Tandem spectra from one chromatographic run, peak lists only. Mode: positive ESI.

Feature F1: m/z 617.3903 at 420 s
89.0631 → 3
102.0722 → 1
121.0685 → 3
124.0854 → 1
133.0899 → 5
135.0844 → 1
144.0800 → 2
147.0855 → 1
149.0994 → 1
165.0959 → 1
166.0961 → 1
177.1174 → 2
188.1078 → 1
221.1448 → 1
247.2139 → 3
248.2156 → 1
291.2402 → 2
319.2329 → 2
331.9617 → 1
351.9689 → 1
393.9800 → 2
407.2151 → 2
413.9894 → 2
415.9843 → 2
451.2453 → 2
456.0017 → 2
457.9937 → 1
476.0091 → 3
478.0034 → 5
495.2701 → 1
540.0235 → 13
558.0320 → 4
614.3785 → 9
614.8804 → 7
615.3808 → 3
617.3878 → 100

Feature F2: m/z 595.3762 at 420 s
85.1051 → 1
89.0631 → 3
102.0718 → 1
121.0684 → 2
124.0848 → 1
133.0901 → 6
135.0870 → 1
144.0813 → 2
147.0838 → 1
149.1013 → 1
165.0960 → 1
166.0965 → 2
177.1172 → 3
188.1097 → 1
221.1452 → 1
247.2130 → 3
248.2175 → 1
291.2407 → 2
407.2146 → 2
451.2450 → 2
495.2713 → 1
570.3541 → 1
592.3655 → 9
592.8658 → 6
593.3660 → 4
593.8714 → 1
595.3740 → 100

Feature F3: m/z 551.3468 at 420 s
89.0632 → 2
102.0705 → 1
121.0684 → 3
124.0842 → 1
133.0909 → 5
144.0823 → 2
147.0842 → 1
149.1020 → 1
165.0953 → 1
166.0949 → 1
177.1171 → 3
207.0613 → 1
247.2133 → 4
248.2189 → 1
251.0876 → 1
291.2391 → 2
363.1915 → 1
407.2169 → 2
451.2458 → 2
495.2758 → 1
548.3373 → 12
548.8407 → 9
549.3375 → 8
549.6657 → 3
551.3456 → 100

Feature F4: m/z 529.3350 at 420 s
89.0634 → 3
102.0711 → 1
117.0948 → 1
121.0683 → 6
122.0705 → 1
124.0844 → 2
133.0910 → 6
144.0814 → 1
147.0827 → 2
149.0998 → 1
163.1162 → 1
165.0975 → 2
166.0956 → 1
177.1159 → 3
233.0799 → 2
247.2116 → 4
251.0899 → 1
291.2437 → 1
363.1896 → 1
375.2092 → 1
407.2134 → 2
451.2425 → 3
466.2626 → 1
495.2738 → 2
496.2722 → 1
526.3243 → 12
526.8263 → 11
527.3251 → 5
527.8278 → 3
529.3331 → 100

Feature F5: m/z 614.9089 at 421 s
89.0631 → 44
102.0713 → 14
121.0680 → 45
124.0849 → 19
133.0899 → 100
134.0952 → 10
135.0858 → 10
144.0802 → 36
146.0986 → 10
147.0848 → 16
149.1006 → 14
155.1043 → 12
165.0958 → 16
166.0953 → 26
177.1172 → 35
188.1087 → 13
210.1244 → 12
221.1441 → 11
247.2137 → 60
291.2411 → 56
292.2450 → 10
319.2330 → 31
337.1174 → 12
407.2174 → 23
451.2454 → 34
495.2706 → 21
539.3010 → 11
613.3685 → 16

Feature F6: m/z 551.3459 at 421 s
85.1030 → 1
89.0627 → 2
121.0684 → 3
124.0841 → 1
133.0895 → 4
135.0856 → 1
144.0824 → 2
165.0960 → 1
166.0975 → 1
177.1183 → 2
247.2120 → 3
251.0849 → 1
277.1034 → 1
291.2358 → 2
363.1916 → 1
407.2151 → 1
451.2473 → 3
495.2708 → 1
548.3358 → 10
548.8394 → 7
549.3386 → 5
549.6715 → 3
549.8414 → 1
551.3451 → 100

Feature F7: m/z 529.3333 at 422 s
80.0584 → 1
89.0624 → 4
102.0693 → 1
105.0457 → 1
121.0691 → 6
122.0692 → 1
133.0887 → 4
144.0793 → 2
147.0831 → 1
149.0987 → 1
165.0991 → 1
177.1157 → 3
221.1435 → 1
233.0856 → 2
247.2127 → 5
248.2135 → 1
251.0883 → 1
291.2392 → 2
407.2161 → 3
419.1925 → 1
451.2484 → 2
495.2461 → 1
496.2768 → 1
526.3205 → 10
526.8226 → 9
526.9930 → 1
527.3206 → 5
529.3314 → 100

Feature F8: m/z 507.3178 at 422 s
89.0626 → 4
102.0728 → 2
121.0692 → 6
124.0855 → 2
133.0914 → 5
147.0837 → 3
149.0648 → 2
165.0960 → 2
177.1156 → 3
240.1203 → 1
247.2120 → 4
251.0835 → 2
271.1621 → 1
277.1047 → 2
291.2408 → 3
363.1856 → 2
375.2172 → 2
407.2170 → 2
435.1577 → 3
451.2426 → 3
482.2931 → 1
495.2682 → 1
504.3091 → 13
504.8126 → 10
505.3070 → 13
507.3172 → 100

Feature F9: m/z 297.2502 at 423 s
67.0603 → 3
79.0577 → 4
81.0731 → 12
91.0583 → 4
93.0741 → 10
95.0877 → 26
97.0690 → 4
107.0885 → 5
109.1041 → 26
121.1033 → 11
123.1198 → 4
127.0817 → 4
135.1193 → 6
141.1292 → 5
151.1519 → 4
153.1300 → 7
155.1435 → 5
169.1276 → 19
169.1627 → 30
170.1657 → 8
179.0056 → 6
181.1656 → 3
183.0974 → 4
183.1432 → 100
184.1472 → 13
186.2282 → 4
197.0159 → 7
215.0269 → 4
251.2421 → 18
252.2473 → 6
279.2365 → 3

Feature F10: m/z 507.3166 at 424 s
85.1055 → 2
89.0638 → 3
91.0578 → 1
105.0382 → 1
121.0687 → 3
124.0843 → 3
133.0907 → 5
149.0628 → 5
165.0944 → 1
166.0951 → 1
233.0745 → 2
247.2143 → 5
277.1003 → 2
287.1501 → 1
291.2362 → 1
331.1898 → 1
371.2175 → 1
375.2048 → 2
407.2083 → 2
419.1862 → 2
419.2409 → 1
451.2440 → 5
495.2688 → 2
504.3053 → 15
504.8134 → 9
505.3093 → 8
507.3192 → 100

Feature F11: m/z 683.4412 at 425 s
80.0604 → 1
85.1049 → 1
89.0625 → 1
121.0662 → 1
133.0890 → 3
144.0788 → 1
165.0943 → 1
166.0972 → 1
177.1166 → 1
188.1085 → 1
247.2122 → 2
261.2228 → 1
291.2389 → 1
337.1106 → 6
338.1129 → 5
341.2789 → 1
365.1459 → 10
366.0978 → 1
366.1484 → 12
367.1523 → 2
371.1757 → 1
371.2231 → 1
407.2174 → 1
451.2373 → 1
495.2724 → 1
507.8116 → 1
539.2938 → 1
680.4124 → 3
680.9176 → 2
681.4373 → 2
681.9251 → 1
683.4443 → 100

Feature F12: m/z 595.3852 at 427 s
85.1057 → 1
89.0623 → 2
121.0667 → 1
133.0883 → 2
144.0800 → 1
147.0845 → 1
149.0612 → 1
165.0940 → 1
166.0949 → 1
177.1154 → 1
221.1442 → 1
247.2106 → 1
291.2348 → 1
331.1807 → 1
451.2340 → 1
592.3599 → 3
592.8625 → 3
593.3643 → 2
595.3914 → 100

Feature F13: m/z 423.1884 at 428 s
243.1036 → 2
294.1481 → 2
301.1490 → 30
302.1545 → 5
324.3353 → 3
335.1982 → 1
339.2234 → 2
353.2067 → 4
354.2052 → 2
371.2173 → 10
420.2889 → 25
421.2932 → 8
423.1875 → 100

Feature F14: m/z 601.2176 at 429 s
89.0612 → 1
105.0368 → 1
133.0903 → 2
149.0638 → 1
163.0792 → 1
164.0842 → 1
177.1201 → 1
233.0835 → 21
234.0867 → 2
235.0867 → 1
261.1147 → 2
261.2227 → 1
365.1435 → 4
366.1523 → 1
381.1035 → 26
382.1071 → 5
383.1118 → 1
407.0666 → 1
407.2097 → 1
409.1522 → 1
421.1352 → 1
479.1776 → 4
480.1844 → 1
598.0317 → 1
598.4057 → 1
599.3702 → 2
601.2180 → 100

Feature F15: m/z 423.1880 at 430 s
105.0369 → 4
133.0912 → 2
152.9978 → 2
163.0569 → 4
180.9925 → 4
199.0203 → 2
301.1478 → 30
302.1526 → 9
324.3314 → 4
335.1977 → 2
353.2109 → 10
354.2139 → 3
371.2192 → 18
372.2231 → 3
420.2882 → 34
421.2952 → 7
423.1878 → 100

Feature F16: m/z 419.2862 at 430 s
105.0360 → 2
112.0523 → 1
163.0792 → 4
197.0130 → 2
207.0614 → 2
293.1422 → 2
301.1493 → 5
353.2106 → 3
371.2187 → 7
416.7500 → 2
417.2719 → 2
419.2868 → 100

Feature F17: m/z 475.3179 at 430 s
133.0909 → 5
144.0800 → 2
251.0833 → 2
450.2939 → 2
472.3078 → 26
472.8121 → 8
473.3559 → 100
475.3176 → 95

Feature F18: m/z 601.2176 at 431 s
105.0359 → 1
133.0884 → 1
144.0797 → 1
149.0619 → 1
163.0788 → 1
177.1175 → 1
233.0831 → 15
234.0884 → 2
261.1161 → 2
365.1421 → 3
381.1024 → 19
382.1054 → 4
383.1065 → 1
409.1337 → 1
421.1334 → 1
479.1776 → 13
480.1795 → 4
599.3774 → 1
601.2173 → 100

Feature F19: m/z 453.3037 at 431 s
89.0625 → 5
105.0324 → 3
133.0881 → 3
177.1138 → 4
207.0570 → 3
218.1010 → 3
233.0715 → 4
251.0583 → 3
251.0838 → 4
369.1696 → 3
450.2931 → 42
450.7964 → 27
451.2961 → 11
453.3031 → 100

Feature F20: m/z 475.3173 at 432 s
73.0320 → 2
85.1049 → 2
89.0621 → 4
102.0715 → 2
133.0898 → 5
177.1199 → 2
233.0774 → 3
251.0883 → 3
277.1103 → 2
427.3297 → 3
450.2945 → 2
455.3029 → 2
472.3077 → 17
472.8102 → 12
473.3549 → 81
475.3160 → 100

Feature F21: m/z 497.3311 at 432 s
89.0627 → 5
133.0909 → 4
144.0788 → 2
177.1162 → 2
207.0579 → 2
240.1157 → 1
241.2247 → 1
375.2168 → 1
494.2537 → 1
494.3195 → 12
494.8224 → 8
495.3271 → 5
497.3291 → 100

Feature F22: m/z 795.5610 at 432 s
89.0627 → 1
133.0885 → 1
793.5464 → 2
793.9885 → 1
795.5608 → 100

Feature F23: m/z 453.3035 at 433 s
89.0641 → 4
133.0888 → 3
144.0788 → 3
190.9561 → 3
233.0719 → 4
241.2131 → 3
251.0623 → 3
277.1025 → 3
369.1656 → 4
428.2775 → 2
450.2968 → 31
450.7952 → 25
451.2990 → 8
453.3022 → 100

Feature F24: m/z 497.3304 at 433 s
85.1050 → 1
89.0616 → 2
133.0866 → 5
177.1144 → 3
188.1066 → 1
205.0912 → 1
207.0609 → 2
251.0826 → 2
261.1152 → 1
277.0952 → 2
340.2366 → 1
472.3055 → 2
494.3174 → 9
494.8221 → 7
495.3222 → 6
495.8202 → 3
497.3296 → 100

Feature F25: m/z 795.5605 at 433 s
133.0890 → 1
793.5410 → 2
795.5610 → 100

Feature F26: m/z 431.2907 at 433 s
105.0328 → 2
121.1038 → 2
133.0920 → 5
207.0609 → 2
215.0220 → 4
233.0710 → 3
251.0857 → 7
277.1021 → 5
371.2083 → 2
406.2700 → 3
406.7723 → 3
407.0638 → 2
428.2803 → 19
428.7809 → 25
429.1989 → 2
429.3278 → 100
431.2876 → 34

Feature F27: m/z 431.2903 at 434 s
89.0624 → 4
133.0897 → 6
149.0643 → 3
163.0307 → 3
207.0564 → 5
233.0776 → 3
251.0883 → 9
321.1224 → 3
333.1959 → 3
406.2597 → 5
406.7718 → 3
428.2796 → 37
428.7811 → 28
429.3275 → 100
429.7806 → 2
431.2892 → 32

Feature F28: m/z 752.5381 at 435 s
749.4571 → 2
749.5196 → 3
752.5380 → 100

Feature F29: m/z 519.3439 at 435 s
89.0603 → 2
133.0884 → 4
177.1170 → 2
449.1724 → 1
450.1746 → 2
474.1942 → 2
516.3319 → 12
516.8361 → 9
517.3076 → 4
517.3833 → 27
519.3433 → 100

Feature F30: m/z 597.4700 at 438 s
71.0871 → 5
85.1037 → 12
87.0455 → 5
89.0628 → 58
113.1349 → 6
117.0944 → 6
125.1364 → 7
127.1510 → 14
133.0881 → 100
134.0920 → 6
149.0631 → 14
163.0799 → 16
169.1987 → 7
177.1166 → 37
178.1195 → 5
183.2132 → 5
221.1437 → 8
233.0827 → 40
261.2293 → 5
283.1816 → 9
315.2955 → 7
371.2402 → 6
381.1047 → 49
407.0637 → 8
415.2631 → 8
428.2851 → 6
479.1801 → 26
563.3647 → 5
571.3472 → 7
594.4094 → 6
595.3892 → 63
595.8516 → 7
597.4643 → 6

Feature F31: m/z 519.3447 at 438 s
133.0889 → 1
516.3357 → 3
516.8372 → 3
517.3816 → 100
519.3436 → 40

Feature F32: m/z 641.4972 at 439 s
71.0875 → 5
85.1036 → 8
87.0465 → 11
89.0626 → 60
113.1379 → 11
117.0957 → 8
125.1403 → 5
127.1515 → 9
133.0885 → 100
177.1157 → 55
178.1201 → 7
183.2119 → 8
221.1417 → 13
271.2657 → 5
272.2687 → 6
340.2263 → 4
389.2729 → 4
459.2790 → 6
638.3952 → 9
638.8820 → 7
639.4138 → 52
639.8926 → 15

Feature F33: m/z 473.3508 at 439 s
71.0885 → 1
89.0619 → 1
133.0899 → 2
207.0577 → 1
233.0792 → 1
277.1047 → 1
471.3264 → 1
473.3544 → 100

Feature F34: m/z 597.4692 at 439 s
71.0889 → 9
85.1053 → 11
87.0478 → 5
89.0615 → 46
97.1039 → 5
113.1360 → 4
117.0960 → 7
125.1358 → 7
133.0883 → 100
149.0658 → 10
177.1170 → 42
183.2116 → 9
221.1415 → 6
233.0836 → 14
265.1696 → 5
271.2728 → 7
371.2368 → 5
381.1015 → 17
407.0589 → 8
415.2653 → 9
479.1760 → 6
553.4443 → 4
595.2578 → 4
595.3928 → 40
595.8687 → 6

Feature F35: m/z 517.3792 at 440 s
89.0615 → 1
133.0884 → 1
177.1165 → 1
362.2380 → 1
362.7366 → 1
514.3263 → 2
514.8269 → 1
515.3243 → 2
515.3759 → 1
517.3814 → 100

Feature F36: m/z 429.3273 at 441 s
89.0631 → 2
133.0884 → 1
174.0726 → 1
183.0818 → 1
196.0889 → 1
207.0559 → 1
218.1078 → 1
233.0725 → 1
251.0859 → 1
277.0993 → 1
321.1324 → 1
406.2640 → 2
407.2656 → 1
427.3048 → 1
429.3268 → 100

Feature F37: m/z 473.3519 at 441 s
85.1050 → 1
124.0849 → 1
133.0896 → 2
251.0850 → 1
274.1913 → 1
277.1008 → 2
318.2098 → 1
419.2389 → 1
447.2678 → 1
471.3393 → 1
473.3547 → 100

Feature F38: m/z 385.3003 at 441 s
145.0212 → 1
183.0824 → 3
207.0565 → 2
227.1075 → 1
233.0738 → 2
251.0845 → 3
277.1023 → 4
293.1516 → 1
321.1285 → 3
362.2388 → 4
362.7381 → 2
385.3008 → 100

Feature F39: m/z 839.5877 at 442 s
133.0877 → 1
837.5685 → 2
839.5863 → 100

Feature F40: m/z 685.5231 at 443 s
85.1053 → 15
87.0418 → 5
89.0622 → 47
90.0675 → 6
111.1197 → 4
113.1370 → 7
117.0973 → 6
127.1501 → 6
133.0888 → 100
141.1671 → 3
159.1043 → 5
161.1223 → 5
177.1154 → 36
178.1215 → 5
183.2122 → 12
221.1410 → 8
271.2674 → 10
315.2931 → 4
325.2047 → 3
355.2631 → 4
355.2932 → 5
362.2366 → 5
385.1831 → 4
406.2692 → 6
450.2974 → 5
459.2906 → 4
503.3223 → 4
619.4455 → 7
636.4219 → 3
682.4457 → 5
683.4407 → 10
683.9291 → 7
685.5245 → 5

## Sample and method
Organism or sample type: Homo sapiens
MS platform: maXis
Preparation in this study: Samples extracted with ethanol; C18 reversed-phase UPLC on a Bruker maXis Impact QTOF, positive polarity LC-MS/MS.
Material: skin swab
Clinical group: healthy late preterm infant
Method: C18 RP-UPLC maXis Impact positive mode
MassIVE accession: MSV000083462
